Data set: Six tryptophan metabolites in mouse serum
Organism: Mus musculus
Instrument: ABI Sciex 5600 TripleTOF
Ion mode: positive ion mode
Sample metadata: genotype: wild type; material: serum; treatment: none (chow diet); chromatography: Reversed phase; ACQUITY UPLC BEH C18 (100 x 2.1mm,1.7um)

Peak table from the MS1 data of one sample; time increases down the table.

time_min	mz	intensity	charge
18.13	820.5804	9.9e3	1
18.13	766.5665	7.7e3	1
18.13	787.6641	7.2e3	-
18.13	890.7587	6.2e3	-
18.13	814.6287	6.2e3	1
18.13	812.5390	4.4e3	1
18.13	740.5181	4.4e3	1
18.13	764.5497	3.4e3	1
18.13	772.5841	3.3e3	-
18.13	891.8135	3.0e3	-
18.13	742.5693	3.0e3	1
18.13	664.4519	2.9e3	-
18.13	892.8718	2.9e3	-
18.13	867.6417	2.8e3	-
18.13	703.5684	2.7e3	-
18.13	762.5848	2.6e3	-
18.13	802.5918	2.5e3	-
18.13	846.5376	2.5e3	-
18.13	798.5512	2.4e3	-
18.13	824.5730	2.2e3	-
18.17	807.5688	4.4e5	1
18.17	331.2819	1.2e5	1
18.17	313.2720	8.7e4	1
18.17	353.2647	6.7e3	-
18.17	359.2421	5.3e3	-
18.17	239.2349	2.7e3	-
18.17	360.2406	2.5e3	-
18.17	747.5702	2.4e3	-
18.17	823.5646	2.4e3	-
18.22	332.2646	4.2e3	-
18.22	685.4339	3.0e3	1
18.22	814.7984	3.0e3	-
18.26	357.2981	1.8e4	1
18.26	339.2885	5.6e3	1
18.52	552.4002	9.9e3	1
18.69	478.3269	2.8e3	-
18.82	357.2989	1.5e5	1
18.82	339.2881	4.5e4	1
18.82	760.5723	2.4e4	-
18.82	379.2813	1.8e4	1
